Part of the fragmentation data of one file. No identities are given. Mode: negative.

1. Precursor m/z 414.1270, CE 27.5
1) 99.926; 100
2) 118.900; 93
3) 378.150; 70
4) 134.895; 47
5) 414.127; 46
6) 96.960; 40
7) 135.903; 34
8) 116.929; 29
9) 360.140; 28
10) 115.920; 18
11) 342.130; 15
12) 69.081; 14
13) 119.907; 10
14) 379.151; 9
15) 100.933; 8
16) 378.107; 5
17) 374.118; 4
18) 119.900; 4

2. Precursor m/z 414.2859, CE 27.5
1) 372.261; 100
2) 370.281; 94
3) 61.988; 89
4) 164.156; 49
5) 274.314; 46
6) 123.008; 38

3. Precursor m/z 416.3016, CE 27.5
1) 334.211; 100
2) 123.009; 29
3) 165.019; 14
4) 124.012; 10
5) 137.024; 10
6) 333.208; 9
7) 163.076; 8
8) 319.186; 6
9) 166.023; 6
10) 335.213; 5
11) 138.027; 4
12) 151.004; 3

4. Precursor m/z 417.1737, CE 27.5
1) 99.926; 100
2) 417.174; 63
3) 115.921; 18
4) 207.947; 16
5) 221.962; 10
6) 100.934; 9
7) 413.143; 7
8) 116.929; 6
9) 137.024; 6
10) 399.163; 6
11) 123.009; 5
12) 411.126; 5
13) 100.926; 4
14) 222.971; 4
15) 153.055; 4

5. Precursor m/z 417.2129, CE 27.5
1) 59.014; 100

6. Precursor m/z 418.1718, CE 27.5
1) 61.988; 100
2) 70.689; 4

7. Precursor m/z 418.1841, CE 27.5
1) 333.207; 100
2) 334.211; 9
3) 179.035; 7
4) 138.032; 6
5) 305.212; 5
6) 166.027; 4
7) 110.037; 4
8) 418.185; 3

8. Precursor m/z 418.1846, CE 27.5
1) 333.207; 100
2) 123.009; 29
3) 165.019; 12
4) 137.024; 10
5) 418.185; 9
6) 334.210; 8
7) 61.988; 8
8) 318.183; 8
9) 193.087; 4
10) 95.014; 3

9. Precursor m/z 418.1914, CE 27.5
1) 333.207; 100
2) 291.091; 9
3) 334.209; 8
4) 359.154; 8
5) 179.035; 6
6) 138.032; 6
7) 305.212; 6
8) 166.027; 5
9) 110.037; 4

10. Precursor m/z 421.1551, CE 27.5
1) 421.155; 100
2) 61.988; 43
3) 59.014; 20
4) 79.914; 18
5) 153.100; 16
6) 57.021; 15

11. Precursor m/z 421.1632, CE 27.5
1) 421.163; 100
2) 59.014; 61
3) 153.019; 41
4) 148.867; 29
5) 109.029; 29
6) 165.055; 29
7) 71.014; 26
8) 256.847; 24
9) 291.109; 24
10) 61.988; 23
11) 350.269; 23
12) 292.103; 23

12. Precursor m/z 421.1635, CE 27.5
1) 59.014; 100
2) 193.011; 95
3) 133.854; 71
4) 58.945; 65

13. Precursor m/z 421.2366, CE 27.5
1) 163.113; 100
2) 339.232; 68
3) 125.873; 14
4) 340.236; 6
5) 157.863; 5
6) 361.237; 5
7) 164.116; 4

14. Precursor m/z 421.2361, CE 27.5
1) 121.029; 100
2) 61.988; 64
3) 236.832; 41
4) 59.014; 41
5) 122.033; 40
6) 303.770; 38
7) 321.813; 35

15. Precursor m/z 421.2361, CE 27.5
1) 61.988; 100
2) 121.029; 56
3) 396.284; 39
4) 56.901; 37

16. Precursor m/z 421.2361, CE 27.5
1) 421.236; 100
2) 61.988; 97
3) 323.169; 74
4) 132.146; 49
5) 105.066; 48
6) 407.317; 48
7) 311.220; 44
8) 87.008; 42
9) 62.997; 42

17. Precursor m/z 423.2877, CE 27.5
1) 358.202; 100
2) 255.232; 83
3) 322.210; 34
4) 152.995; 32
5) 78.959; 31
6) 61.988; 30
7) 321.207; 29
8) 330.208; 20
9) 331.190; 17
10) 339.834; 14
11) 232.103; 12
12) 92.872; 12
13) 225.148; 11

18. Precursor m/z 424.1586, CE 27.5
1) 339.181; 100
2) 219.175; 66
3) 195.175; 36
4) 251.165; 19
5) 78.011; 13
6) 297.171; 7
7) 340.184; 7
8) 279.160; 6
9) 220.179; 4
10) 179.180; 3

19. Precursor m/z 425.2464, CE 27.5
1) 118.900; 100
2) 119.900; 55
3) 120.897; 51
4) 389.171; 38
5) 61.988; 19
6) 116.929; 17
7) 349.240; 15
8) 158.803; 15
9) 119.908; 14

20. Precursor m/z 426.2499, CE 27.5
1) 61.988; 100

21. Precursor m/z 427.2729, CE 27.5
1) 80.965; 100
2) 427.272; 77
3) 61.988; 49
4) 116.929; 41
5) 79.957; 39
6) 167.145; 38
7) 118.958; 38
8) 208.912; 34
9) 59.014; 32
10) 64.911; 29

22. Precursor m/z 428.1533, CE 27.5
1) 281.176; 100
2) 219.175; 16
3) 282.179; 8
4) 123.045; 8
5) 78.011; 7
6) 325.164; 6
7) 61.988; 5
8) 279.160; 5
9) 347.222; 5
10) 125.996; 4
11) 366.150; 3

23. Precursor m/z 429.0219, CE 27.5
1) 287.011; 100
2) 144.999; 41
3) 159.015; 39
4) 117.004; 38
5) 59.014; 28
6) 187.010; 20
7) 288.010; 16
8) 96.970; 15
9) 259.016; 15
10) 301.026; 12
11) 78.959; 9
12) 286.010; 7
13) 429.021; 6
14) 285.013; 6
15) 141.999; 5
16) 143.997; 5
17) 201.025; 4
18) 217.005; 4
19) 101.009; 4
20) 245.000; 4
21) 115.025; 3

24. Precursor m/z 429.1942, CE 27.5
1) 115.921; 100
2) 100.934; 57
3) 116.929; 9
4) 172.954; 9
5) 429.193; 9
6) 99.926; 7
7) 334.213; 5

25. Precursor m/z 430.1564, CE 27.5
1) 61.988; 100

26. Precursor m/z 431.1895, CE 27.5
1) 431.189; 100
2) 329.248; 80
3) 99.926; 67
4) 100.934; 52
5) 115.921; 48
6) 333.207; 41
7) 413.179; 27
8) 359.259; 12
9) 134.037; 10
10) 147.045; 10
11) 135.045; 8
12) 330.253; 7
13) 161.061; 7
14) 106.043; 5
15) 387.255; 5
16) 137.024; 5
17) 414.182; 5
18) 334.211; 4
19) 218.976; 4
20) 116.929; 4
21) 110.037; 3
22) 151.040; 3

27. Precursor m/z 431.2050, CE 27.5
1) 349.202; 100
2) 152.996; 17
3) 350.205; 8
4) 78.959; 8
5) 138.032; 7
6) 166.027; 7
7) 179.035; 5
8) 321.207; 5
9) 110.037; 3

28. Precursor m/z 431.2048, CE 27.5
1) 349.202; 100
2) 152.996; 37
3) 123.009; 27
4) 78.959; 24
5) 165.019; 14
6) 350.205; 8
7) 137.024; 7
8) 334.179; 6
9) 431.210; 5
10) 95.014; 4
11) 193.087; 4
12) 124.017; 4
13) 207.102; 3

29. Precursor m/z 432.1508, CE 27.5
1) 61.988; 100

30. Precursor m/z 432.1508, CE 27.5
1) 61.988; 100
2) 59.014; 60
3) 286.043; 9
4) 285.037; 9
5) 256.034; 5
6) 255.030; 4
7) 71.014; 4

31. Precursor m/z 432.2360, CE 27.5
1) 363.254; 100
2) 333.243; 39
3) 123.045; 25
4) 364.257; 24
5) 318.220; 13
6) 151.040; 12
7) 334.247; 9
8) 137.024; 6
9) 317.212; 5
10) 389.232; 5
11) 303.196; 5
12) 304.203; 4

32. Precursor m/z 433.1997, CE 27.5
1) 433.200; 100
2) 59.014; 23
3) 66.094; 15
4) 378.775; 13
5) 181.016; 13
6) 207.110; 12
7) 82.912; 12
8) 99.858; 11

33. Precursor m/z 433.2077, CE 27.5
1) 59.014; 100
2) 61.988; 4

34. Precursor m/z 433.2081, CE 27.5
1) 59.014; 100
2) 61.988; 56
3) 209.119; 4

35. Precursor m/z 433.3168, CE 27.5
1) 59.014; 100
2) 152.996; 7
3) 78.959; 4

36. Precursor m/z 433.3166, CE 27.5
1) 59.014; 100

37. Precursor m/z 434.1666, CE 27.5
1) 61.988; 100

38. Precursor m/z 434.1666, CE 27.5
1) 61.988; 100
2) 59.014; 9

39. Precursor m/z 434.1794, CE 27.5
1) 349.202; 100
2) 123.009; 27
3) 61.988; 14
4) 165.019; 14
5) 434.178; 9
6) 350.207; 8
7) 334.178; 6
8) 137.024; 6

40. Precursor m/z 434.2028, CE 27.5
1) 61.988; 100
2) 287.044; 5
3) 288.049; 5
4) 286.041; 4
5) 59.014; 4

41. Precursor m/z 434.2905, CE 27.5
1) 152.996; 100
2) 137.061; 83
3) 122.037; 53
4) 78.959; 51
5) 391.285; 36
6) 378.240; 9
7) 61.988; 9
8) 96.970; 7
9) 153.999; 6
10) 329.209; 5
11) 171.006; 4
12) 330.835; 4
13) 59.014; 4
14) 55.953; 4
15) 75.049; 4
16) 122.008; 4
17) 104.874; 4
18) 150.981; 4
19) 281.248; 4
20) 89.050; 4

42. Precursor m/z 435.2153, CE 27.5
1) 435.215; 100
2) 59.014; 60
3) 428.871; 14
4) 307.223; 13

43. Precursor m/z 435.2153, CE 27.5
1) 435.215; 100
2) 59.014; 14
3) 228.788; 11
4) 320.067; 11

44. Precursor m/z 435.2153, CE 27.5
1) 435.215; 100
2) 59.014; 13
3) 150.853; 8
4) 50.942; 7

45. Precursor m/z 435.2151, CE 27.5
1) 59.014; 100
2) 435.217; 43
3) 194.927; 41
4) 247.841; 39
5) 141.017; 38
6) 406.090; 35
7) 175.132; 32
8) 149.148; 32

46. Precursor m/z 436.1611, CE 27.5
1) 61.988; 100
2) 59.014; 56
3) 355.188; 28
4) 383.137; 28
5) 70.966; 27
6) 285.352; 26
7) 209.120; 26
8) 150.080; 24

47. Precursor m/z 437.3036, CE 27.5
1) 69.211; 100
2) 115.420; 21
3) 145.843; 21
4) 51.512; 20
5) 61.822; 20
6) 108.717; 19
7) 51.551; 18
8) 79.772; 18
9) 71.141; 18

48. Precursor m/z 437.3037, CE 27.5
1) 152.996; 100
2) 69.868; 83
3) 78.959; 52
4) 98.225; 38
5) 69.613; 30
6) 118.225; 26
7) 121.299; 24

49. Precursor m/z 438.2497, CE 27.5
1) 61.988; 100
2) 69.180; 14
3) 69.184; 11
4) 298.538; 6
5) 390.637; 6
6) 163.411; 5
7) 61.570; 5
8) 116.375; 5
9) 121.482; 5
10) 341.618; 5
11) 350.963; 5
12) 81.773; 4
13) 92.517; 4

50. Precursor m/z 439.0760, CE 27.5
1) 96.960; 100
2) 96.969; 26
3) 241.002; 11
4) 78.959; 11
5) 341.108; 4

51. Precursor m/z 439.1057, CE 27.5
1) 99.926; 100
2) 295.101; 56
3) 439.109; 55
4) 115.921; 46
5) 195.175; 38
6) 193.160; 38
7) 100.933; 34
8) 337.166; 33
9) 295.153; 19
10) 263.111; 18
11) 267.160; 17
12) 219.175; 16
13) 339.181; 15
14) 84.938; 15
15) 421.097; 15
16) 116.929; 14
17) 217.159; 14
18) 251.166; 14
19) 249.149; 13
20) 293.947; 12
21) 277.144; 11
22) 313.165; 10

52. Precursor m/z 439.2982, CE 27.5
1) 401.266; 100
2) 123.045; 75
3) 137.061; 75
4) 96.960; 69
5) 321.207; 59
6) 404.128; 56
7) 359.257; 50
8) 230.766; 32
9) 61.988; 30
10) 68.930; 27
11) 420.943; 27
12) 114.114; 25
13) 53.047; 24

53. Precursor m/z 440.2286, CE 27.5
1) 61.988; 100
2) 404.124; 9
3) 348.192; 7
4) 405.226; 6
5) 403.121; 3

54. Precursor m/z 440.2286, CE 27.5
1) 61.988; 100
2) 162.839; 5

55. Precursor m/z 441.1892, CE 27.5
1) 441.190; 100
2) 192.006; 73
3) 59.014; 61
4) 305.945; 42
5) 262.966; 31
6) 96.960; 31
7) 95.014; 20
8) 79.966; 19

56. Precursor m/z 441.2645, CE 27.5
1) 441.261; 100
2) 138.032; 39
3) 122.037; 20
4) 423.254; 10
5) 413.270; 9
6) 136.053; 8
7) 164.048; 4
8) 149.061; 4
9) 139.039; 3
10) 369.280; 3
11) 148.053; 3
12) 357.243; 3
13) 135.045; 2
14) 220.146; 2
15) 137.024; 2
16) 178.064; 2
17) 219.137; 2
18) 124.016; 1
19) 123.044; 1
20) 162.838; 1
21) 261.148; 1
22) 395.255; 1

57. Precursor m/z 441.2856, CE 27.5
1) 397.296; 100
2) 441.291; 65
3) 341.306; 60
4) 96.960; 24
5) 277.254; 19
6) 251.238; 13
7) 151.076; 11
8) 181.160; 10
9) 369.301; 8
10) 398.298; 8
11) 185.118; 8
12) 157.136; 5
13) 324.400; 4
14) 236.939; 4
15) 391.722; 4

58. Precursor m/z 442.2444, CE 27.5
1) 61.988; 100

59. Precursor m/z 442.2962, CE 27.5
1) 399.290; 100
2) 137.061; 85
3) 81.034; 22
4) 400.295; 8
5) 215.035; 6
6) 399.083; 5
7) 307.192; 4
8) 187.040; 3
9) 329.172; 3
10) 122.037; 3

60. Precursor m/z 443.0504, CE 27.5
1) 383.029; 100
2) 249.979; 43
3) 224.000; 40
4) 250.987; 20
5) 108.022; 19
6) 225.008; 11
7) 96.960; 9
8) 384.032; 5
9) 152.012; 4
10) 71.014; 4
11) 59.014; 4

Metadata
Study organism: Ardisia japonica
MS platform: Q Exactive
Data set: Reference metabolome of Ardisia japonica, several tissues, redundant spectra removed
